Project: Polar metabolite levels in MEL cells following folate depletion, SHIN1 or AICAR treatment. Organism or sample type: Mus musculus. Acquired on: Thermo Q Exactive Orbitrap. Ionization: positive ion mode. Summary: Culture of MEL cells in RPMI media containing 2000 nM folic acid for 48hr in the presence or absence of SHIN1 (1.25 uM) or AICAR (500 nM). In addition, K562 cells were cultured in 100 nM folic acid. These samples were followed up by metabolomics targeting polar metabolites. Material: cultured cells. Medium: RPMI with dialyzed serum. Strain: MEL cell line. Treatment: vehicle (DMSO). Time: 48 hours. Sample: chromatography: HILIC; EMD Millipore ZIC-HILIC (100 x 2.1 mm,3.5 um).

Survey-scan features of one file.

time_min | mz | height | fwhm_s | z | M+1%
18.00 | 128.993 | 5.4e5 | 13 | - | -
18.00 | 600.816 | 3.6e5 | 11 | - | -
18.00 | 735.809 | 3.6e5 | 9 | - | -
18.00 | 655.832 | 3.2e5 | 18 | - | -
18.00 | 443.843 | 3.0e5 | 6 | - | -
18.00 | 673.808 | 2.9e5 | 7 | - | -
18.00 | 547.834 | 2.5e5 | 13 | - | -
18.00 | 788.790 | 2.4e5 | 11 | - | -
18.00 | 642.807 | 2.3e5 | 11 | - | -
18.02 | 128.949 | 1.5e6 | 9 | - | -
18.02 | 652.767 | 6.5e5 | 14 | - | -
18.02 | 704.807 | 4.2e5 | 6 | - | -
18.02 | 578.834 | 3.5e5 | 6 | - | -
18.02 | 128.965 | 3.4e5 | 10 | - | -
18.02 | 693.816 | 3.2e5 | 13 | - | -
18.02 | 684.798 | 3.2e5 | 9 | - | -
18.02 | 536.843 | 3.1e5 | 5 | - | -
18.02 | 589.825 | 3.0e5 | 11 | - | -
18.02 | 651.826 | 2.8e5 | 9 | - | -
18.02 | 830.781 | 2.7e5 | 9 | - | -
18.02 | 620.825 | 2.7e5 | 11 | - | -
18.02 | 611.807 | 2.7e5 | 9 | - | -
18.02 | 900.768 | 2.6e5 | 10 | - | -
18.02 | 662.817 | 2.6e5 | 9 | - | -
18.02 | 444.873 | 2.5e5 | 4 | - | -
18.05 | 586.822 | 8.7e5 | 16 | - | -
18.05 | 648.822 | 6.9e5 | 14 | - | -
18.05 | 674.748 | 6.2e5 | 14 | - | -
18.05 | 736.750 | 4.2e5 | 14 | - | -
18.05 | 838.767 | 3.2e5 | 14 | - | -
18.05 | 780.712 | 2.7e5 | 14 | - | -
18.05 | 714.740 | 2.4e5 | 14 | - | -
18.05 | 567.844 | 2.4e5 | 9 | - | -
18.07 | 608.803 | 9.3e5 | 13 | - | -
18.07 | 546.804 | 9.1e5 | 11 | - | -
18.07 | 670.804 | 7.9e5 | 14 | 1 | 15
18.07 | 630.785 | 7.4e5 | 13 | - | -
18.07 | 564.840 | 7.4e5 | 14 | - | -
18.07 | 608.777 | 7.1e5 | 13 | - | -
18.07 | 692.785 | 6.9e5 | 11 | - | -
